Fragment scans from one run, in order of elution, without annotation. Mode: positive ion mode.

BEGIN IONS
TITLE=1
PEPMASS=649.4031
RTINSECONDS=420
175.0908 9
307.0987 10
331.0995 16
363.1623 26
364.1675 6
369.0816 8
387.1642 54
388.1676 14
419.2290 7
425.1451 14
439.1964 6
443.2295 6
481.2096 42
482.2123 14
495.2631 16
496.2665 5
537.2740 100
538.2786 39
539.2822 7
593.3376 66
594.3417 25
595.3442 6
647.4235 4
649.4024 34
END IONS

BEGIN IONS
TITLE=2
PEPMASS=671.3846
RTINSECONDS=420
671.3849 100
END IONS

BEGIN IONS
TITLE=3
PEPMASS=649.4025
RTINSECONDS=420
175.0911 7
307.0984 10
331.1000 13
363.1633 25
364.1658 6
369.0813 8
387.1649 47
388.1680 9
407.2699 4
419.2292 7
425.1448 17
426.1530 5
439.1970 8
443.2309 6
481.2096 41
482.2134 15
495.2635 12
496.2635 4
537.2748 100
538.2781 35
539.2809 6
575.4305 5
593.3386 57
594.3412 23
595.3452 6
647.4218 4
649.4028 29
END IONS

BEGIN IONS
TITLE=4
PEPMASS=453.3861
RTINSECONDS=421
95.0549 8
105.0410 5
109.0763 4
120.0743 5
121.0744 3
145.0770 6
169.0772 3
191.0914 3
223.1374 4
269.2221 3
357.2640 3
384.2606 10
385.2612 4
386.2572 7
398.2756 6
422.2321 3
450.3721 10
451.2597 4
451.3863 9
453.3860 100
END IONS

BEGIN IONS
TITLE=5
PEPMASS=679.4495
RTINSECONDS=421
415.2008 44
435.1682 17
437.1787 17
439.1984 30
491.2306 60
492.2345 22
493.2464 28
495.2607 31
509.2393 16
511.2587 40
547.2930 58
548.3021 17
549.3112 55
550.3149 19
565.3066 100
566.3065 21
567.3179 40
568.3297 17
603.3600 31
605.3775 41
621.3702 94
622.3743 36
623.3877 31
659.4249 17
661.4377 27
676.4970 17
677.4382 47
679.4509 33
END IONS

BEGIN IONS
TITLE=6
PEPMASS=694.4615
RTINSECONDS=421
190.8831 6
311.2850 5
363.1658 23
387.1646 35
388.1661 12
419.2284 5
443.2309 9
444.2277 7
481.2140 14
491.2304 6
495.2632 14
537.2748 69
538.2767 22
565.3087 8
593.3371 83
594.3420 38
595.3405 7
621.3757 11
622.3809 7
649.4014 100
650.4061 47
651.4031 9
677.4416 9
690.6334 5
691.1393 10
691.6224 13
692.1447 7
692.6253 6
END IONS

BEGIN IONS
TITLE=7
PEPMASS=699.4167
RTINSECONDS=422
699.4167 100
END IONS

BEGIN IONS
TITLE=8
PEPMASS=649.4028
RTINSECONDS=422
175.0904 6
307.0982 15
331.0994 13
363.1647 29
364.1678 7
369.0816 6
387.1648 52
388.1698 14
407.2707 8
419.2262 5
425.1461 20
439.1993 7
443.2292 6
481.2094 41
482.2155 13
495.2638 13
496.2647 5
537.2742 100
538.2784 40
539.2830 6
547.3969 8
575.4277 11
593.3386 65
594.3419 25
595.3403 5
631.4952 4
647.4254 11
649.4017 36
END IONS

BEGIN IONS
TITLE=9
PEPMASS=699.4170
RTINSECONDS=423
699.4172 100
END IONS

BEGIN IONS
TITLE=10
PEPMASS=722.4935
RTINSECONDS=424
105.0415 4
203.1226 6
415.1997 24
416.1987 5
435.1660 6
471.2621 14
472.2650 5
491.2295 21
495.2618 6
509.2437 9
510.2494 5
547.2970 26
548.2983 11
551.3206 5
565.3061 49
566.3089 24
567.3074 5
603.3610 24
604.3632 12
621.3702 94
622.3740 30
623.3769 8
659.4255 16
660.4282 8
677.4342 100
678.4384 47
679.4430 13
722.4945 7
END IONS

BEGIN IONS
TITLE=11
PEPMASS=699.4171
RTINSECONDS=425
699.4166 100
END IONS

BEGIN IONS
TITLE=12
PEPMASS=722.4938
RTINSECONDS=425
203.1258 7
359.1344 6
415.1970 23
416.2013 6
471.2634 13
472.2651 5
491.2337 19
492.2350 6
495.2646 4
509.2443 10
510.2455 4
547.2944 29
548.3005 13
565.3049 56
566.3094 18
567.3125 4
603.3606 22
604.3698 9
621.3716 90
622.3740 40
623.3760 7
659.4236 19
660.4316 8
677.4337 100
678.4372 52
679.4417 15
722.4886 6
END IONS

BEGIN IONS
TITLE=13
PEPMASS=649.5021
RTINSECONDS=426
138.0049 40
198.0332 13
211.0397 50
407.2699 82
408.2736 28
421.2857 12
425.1446 12
435.3024 14
449.3162 21
463.3368 13
477.3475 16
481.2047 25
507.3696 11
519.3629 44
520.3679 19
535.2953 13
537.2703 33
538.2742 17
547.3946 100
548.3975 33
575.4267 73
576.4384 34
591.3567 12
593.3378 18
631.4923 37
632.4959 23
647.4249 65
649.4998 74
END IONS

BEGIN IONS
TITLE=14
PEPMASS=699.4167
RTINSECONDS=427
699.4167 100
END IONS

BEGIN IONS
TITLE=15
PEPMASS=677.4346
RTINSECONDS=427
147.0572 7
203.1255 12
303.0676 8
359.1326 24
415.1972 55
416.2005 16
435.1664 17
453.1774 10
471.2614 19
491.2311 56
492.2341 17
495.2619 16
496.2636 8
509.2416 27
510.2472 10
547.2955 62
548.2995 26
565.3065 96
566.3109 35
567.3118 9
603.3597 47
604.3629 21
621.3707 100
622.3735 42
623.3757 9
659.4244 23
660.4269 11
677.4358 59
END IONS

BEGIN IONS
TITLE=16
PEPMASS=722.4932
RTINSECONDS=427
203.1252 5
359.1329 6
415.1972 24
416.2016 5
471.2598 13
491.2330 18
492.2370 8
495.2639 5
509.2460 9
547.2967 28
548.2994 9
551.3237 4
565.3064 48
566.3090 14
567.3126 5
603.3606 19
604.3631 10
621.3710 90
622.3751 37
623.3759 7
659.4225 15
660.4272 7
677.4352 100
678.4374 48
679.4402 12
722.4906 6
END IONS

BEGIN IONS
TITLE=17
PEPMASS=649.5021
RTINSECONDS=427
138.0040 16
139.0121 11
198.0300 20
211.0410 44
295.1444 10
323.1750 11
394.2670 13
407.2693 37
408.2788 13
435.2990 13
436.3040 11
449.3172 8
477.3450 13
479.2324 13
519.3624 63
520.3657 16
535.2961 11
547.3939 100
548.3981 37
549.4033 10
575.4307 42
576.4330 24
591.3558 9
631.4904 33
632.4928 17
647.4257 26
647.5261 11
649.5024 61
END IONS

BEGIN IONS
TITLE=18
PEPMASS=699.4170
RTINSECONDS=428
699.4168 100
END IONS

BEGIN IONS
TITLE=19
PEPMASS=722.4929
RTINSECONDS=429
203.1242 5
359.1325 6
415.1974 20
416.2038 7
471.2613 10
472.2647 5
491.2317 18
492.2356 4
495.2625 7
509.2417 9
510.2458 4
547.2960 29
548.3031 7
551.3260 4
565.3067 50
566.3105 16
567.3137 5
603.3588 25
604.3672 9
621.3704 99
622.3740 40
623.3747 9
659.4237 19
660.4284 7
677.4341 100
678.4361 52
679.4407 11
722.4945 6
END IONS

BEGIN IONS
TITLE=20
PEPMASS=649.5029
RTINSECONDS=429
138.0047 14
139.0128 5
211.0395 22
253.0884 7
291.1445 5
313.2628 7
335.2471 7
407.2686 22
408.2722 6
435.3046 18
436.3062 6
449.3183 8
477.3527 7
479.2368 6
507.3626 6
519.3627 100
520.3668 35
521.3681 11
535.2938 10
547.3975 34
548.4042 12
575.4255 9
591.3591 16
631.4896 24
632.4902 9
647.4376 13
647.4902 7
649.4998 50
END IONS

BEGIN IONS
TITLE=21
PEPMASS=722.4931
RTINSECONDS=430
203.1249 8
359.1348 8
415.1981 23
471.2623 15
491.2315 16
492.2353 8
495.2611 4
509.2415 11
510.2507 4
547.2969 27
548.3021 10
565.3082 50
566.3099 17
567.3161 4
603.3585 23
604.3627 8
621.3704 92
622.3734 38
623.3799 8
659.4229 22
660.4256 6
677.4333 100
678.4384 48
679.4377 10
722.4935 7
END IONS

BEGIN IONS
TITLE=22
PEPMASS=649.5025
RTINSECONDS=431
98.0324 6
109.0726 6
138.0044 9
139.0126 7
151.0136 5
198.0315 6
207.0811 6
211.0391 7
323.1737 5
407.2729 18
408.2699 5
435.3041 5
449.3128 6
479.2290 5
519.3615 100
520.3649 29
535.2950 12
547.3992 30
548.3927 9
548.4293 6
575.4269 15
591.3594 10
631.4890 15
632.4943 6
646.4960 5
647.4296 19
647.5123 8
649.5017 33
END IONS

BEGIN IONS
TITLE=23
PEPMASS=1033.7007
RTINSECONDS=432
262.1230 3
489.2819 3
616.3905 4
617.4007 3
700.4353 2
997.7253 5
998.7343 3
1033.7020 100
END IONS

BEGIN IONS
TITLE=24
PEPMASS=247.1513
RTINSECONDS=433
83.0279 4
107.0316 9
124.0607 100
125.0631 10
148.0639 29
165.0911 11
END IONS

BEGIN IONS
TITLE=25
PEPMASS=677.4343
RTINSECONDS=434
397.1118 12
415.1240 4
453.1775 38
454.1810 11
471.1905 13
472.1937 5
509.2432 100
510.2482 30
527.2526 21
528.2530 8
545.3816 17
546.3843 6
565.3042 72
566.3107 24
567.3110 5
583.3185 12
584.3218 5
615.4674 5
621.3719 33
622.3773 18
639.3837 6
675.4771 10
675.5129 10
675.6005 4
677.4369 19
END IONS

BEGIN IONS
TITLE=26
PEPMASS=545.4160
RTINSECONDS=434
191.0853 100
192.0892 13
223.1137 6
267.1082 5
543.4387 12
545.4124 9
END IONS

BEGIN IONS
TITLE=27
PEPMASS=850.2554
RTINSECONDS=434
167.0361 7
223.0475 20
225.0260 6
239.0804 6
281.0385 9
284.9980 14
285.9975 4
297.0707 7
299.0499 31
300.0503 12
301.0471 4
341.0071 6
355.0607 100
356.0616 29
357.0591 19
358.0567 5
359.0202 30
360.0217 11
361.0192 6
371.0933 32
372.0969 7
373.0821 9
415.0290 5
429.0829 24
430.0822 9
431.0807 6
445.1154 9
446.1131 4
END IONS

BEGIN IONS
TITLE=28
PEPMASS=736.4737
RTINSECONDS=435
398.2771 5
453.1795 14
509.2433 65
510.2458 25
527.2531 17
528.2587 7
565.3074 100
566.3093 43
567.3137 6
571.4673 4
583.3213 18
584.3190 13
621.3721 72
622.3714 42
623.3783 11
639.3814 13
640.3895 7
677.4363 57
678.4395 31
679.4468 7
695.4471 6
733.4522 6
END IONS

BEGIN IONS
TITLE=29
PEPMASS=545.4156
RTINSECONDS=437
191.0841 100
192.0892 11
267.1059 6
543.4316 9
545.4095 12
END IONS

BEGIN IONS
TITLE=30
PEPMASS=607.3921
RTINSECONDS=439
95.0564 4
109.0729 4
183.1181 12
251.2217 8
279.2174 8
313.2609 19
327.0681 9
383.1337 26
384.1332 9
439.1971 61
440.2021 20
495.2640 100
496.2664 45
497.2659 8
551.3260 37
552.3308 15
553.3349 6
591.4958 11
604.4700 4
604.5756 4
605.4262 5
605.4857 6
607.3965 10
END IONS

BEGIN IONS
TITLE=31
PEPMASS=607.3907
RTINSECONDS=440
183.1183 6
251.2238 7
279.2165 5
313.2625 13
327.0666 8
383.1328 14
384.1370 10
439.1978 48
440.2037 19
495.2626 100
496.2666 34
497.2682 8
551.3256 29
552.3344 11
591.4984 6
605.4304 5
607.3968 9
END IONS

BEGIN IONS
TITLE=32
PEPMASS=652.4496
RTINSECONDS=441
237.0632 7
383.1334 10
439.2018 29
440.2010 10
495.2614 100
496.2667 22
551.3276 54
552.3306 22
553.3389 7
607.3887 34
608.3904 17
649.4709 7
END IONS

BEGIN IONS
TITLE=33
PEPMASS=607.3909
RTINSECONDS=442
169.1364 5
183.1182 10
251.2237 5
313.2619 13
327.0684 5
383.1331 22
384.1403 5
439.1987 62
440.2000 12
495.2617 100
496.2642 33
497.2715 6
551.3255 33
552.3289 13
553.3286 4
591.4904 8
604.5870 5
605.4272 5
605.4786 9
607.3950 7
END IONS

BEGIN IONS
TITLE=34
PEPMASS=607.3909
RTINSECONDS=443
279.2212 5
313.2632 8
383.1323 28
439.1988 58
440.1981 18
495.2639 100
496.2677 39
551.3264 41
552.3294 12
591.4962 7
604.4807 4
604.5767 5
605.4631 9
607.3908 7
END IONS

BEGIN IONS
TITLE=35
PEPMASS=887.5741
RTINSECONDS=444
531.2380 10
549.2469 12
559.2319 10
591.2595 100
592.2636 42
593.2676 11
608.2598 12
609.2703 46
610.2764 21
611.2761 6
632.3876 36
633.3945 12
869.5652 11
870.5645 8
887.5739 21
END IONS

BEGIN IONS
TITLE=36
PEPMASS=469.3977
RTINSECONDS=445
109.0352 6
109.0728 6
195.0809 7
223.0767 6
466.3671 5
467.2559 6
467.3702 14
467.4149 13
469.3968 100
END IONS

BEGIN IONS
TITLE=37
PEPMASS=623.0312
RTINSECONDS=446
269.9231 4
289.9319 5
290.9143 4
331.9442 10
333.9404 4
351.9510 8
353.9468 6
373.9567 5
393.9623 21
395.9606 5
413.9709 14
415.9652 12
455.9828 19
457.9787 5
475.9904 20
477.9855 33
478.9876 4
540.0037 88
541.0064 11
558.0147 29
623.0316 100
END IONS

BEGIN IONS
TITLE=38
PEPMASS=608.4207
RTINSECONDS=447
95.0540 1
109.0731 1
137.1070 1
173.1133 1
237.0923 1
283.2522 1
312.1717 1
313.2545 1
322.3004 1
495.2592 1
537.3410 1
545.4496 1
591.4908 1
605.3851 2
605.4821 3
605.5865 1
606.3300 1
606.3903 1
606.4393 3
606.4833 4
606.5576 1
606.5921 1
608.4189 100
END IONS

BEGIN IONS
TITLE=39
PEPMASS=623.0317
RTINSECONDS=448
247.9178 3
269.9226 4
287.9349 4
289.9313 6
290.9152 4
291.9251 4
331.9435 10
333.9405 4
351.9525 9
353.9460 5
393.9634 20
413.9703 14
415.9657 12
455.9821 16
457.9779 6
475.9893 20
477.9847 36
478.9822 4
540.0039 86
541.0076 9
558.0146 29
623.0314 100
END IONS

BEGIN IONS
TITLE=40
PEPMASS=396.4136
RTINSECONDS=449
74.0620 1
130.1329 13
131.1363 1
134.0707 1
214.1988 1
223.0726 1
284.2837 3
323.2475 1
340.3480 13
341.3499 3
394.2487 1
394.3386 6
396.4132 100
END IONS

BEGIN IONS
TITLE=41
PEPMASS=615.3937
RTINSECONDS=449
84.9962 1
157.0638 1
312.1713 1
362.1801 1
380.3809 1
481.2774 2
482.2844 1
612.4302 1
612.4720 1
612.5098 1
613.4600 1
613.5207 1
615.3931 100
END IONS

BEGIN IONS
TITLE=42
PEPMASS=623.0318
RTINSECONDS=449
287.9354 4
289.9304 7
290.9155 4
331.9445 10
333.9402 4
351.9505 7
373.9569 4
393.9629 21
413.9713 10
415.9664 12
455.9836 18
457.9819 5
475.9893 18
477.9850 34
540.0045 92
541.0065 10
558.0146 30
623.0316 100
END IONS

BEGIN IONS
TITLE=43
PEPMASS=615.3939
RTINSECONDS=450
135.0898 1
275.1046 1
312.1721 1
362.1818 1
455.9821 1
481.2774 2
482.2907 1
612.4863 1
613.4568 1
613.5256 1
615.3930 100
END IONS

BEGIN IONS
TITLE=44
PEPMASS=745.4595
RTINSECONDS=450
432.2354 1
433.2464 1
434.2378 1
693.4531 2
701.4319 1
702.4201 1
703.4051 1
708.4550 1
710.4418 1
713.4342 1
714.4315 1
742.4623 3
742.7320 1
743.4592 3
743.5420 1
743.6324 1
745.4596 100
END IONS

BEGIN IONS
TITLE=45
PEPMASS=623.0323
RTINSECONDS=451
269.9223 4
287.9359 4
289.9311 6
291.9263 4
329.9480 4
331.9437 12
333.9399 4
351.9514 9
353.9472 5
373.9579 4
393.9632 21
395.9586 5
413.9709 15
415.9666 12
455.9829 18
457.9780 5
475.9899 20
477.9861 36
540.0043 89
541.0070 11
558.0143 32
623.0313 100
END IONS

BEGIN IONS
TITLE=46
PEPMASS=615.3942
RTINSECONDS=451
275.1033 1
481.2827 2
482.2894 1
612.4683 1
613.4679 1
613.5135 1
615.3931 100
END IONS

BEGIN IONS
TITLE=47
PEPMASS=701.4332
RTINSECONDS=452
649.4272 1
669.4074 1
699.4193 1
699.5189 1
699.6011 1
701.4317 100
END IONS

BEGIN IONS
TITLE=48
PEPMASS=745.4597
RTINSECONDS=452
432.2367 2
434.2352 1
692.4536 1
693.4553 2
701.4312 1
702.4124 1
708.4505 1
713.4308 1
714.4371 1
742.4589 3
742.7275 1
743.4661 2
745.4594 100
END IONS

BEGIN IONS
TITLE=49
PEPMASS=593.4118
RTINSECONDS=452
135.0919 100
136.0956 9
481.2837 18
482.2853 6
537.3461 21
538.3492 9
593.4103 14
END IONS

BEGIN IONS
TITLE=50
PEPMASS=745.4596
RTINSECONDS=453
396.2574 1
432.2371 2
434.2341 1
692.4514 1
693.4548 2
694.4617 1
701.4299 2
702.4081 2
703.4033 1
708.4508 1
709.4473 1
710.4557 1
711.4396 1
713.4327 1
742.4612 3
743.4652 2
743.5439 1
745.4591 100
END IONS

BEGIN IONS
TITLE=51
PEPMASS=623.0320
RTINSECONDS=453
289.9329 6
290.9151 4
329.9475 4
331.9434 10
351.9523 8
353.9474 4
393.9629 19
413.9699 12
415.9662 11
455.9824 18
457.9783 5
475.9921 18
477.9848 35
478.9852 4
540.0043 82
541.0067 10
558.0153 30
623.0313 100
END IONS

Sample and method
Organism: Moorena bouillonii
Acquired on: impact HD
This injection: latitude and longitude as deposited: 16.85 N, 112.35 E; shrimp association: shrimp; material: cyanobacterial biomass; extract: dichloromethane-methanol (2:1); setting: Paracel Islands
Project: Moorena bouillonii extracts
Accession: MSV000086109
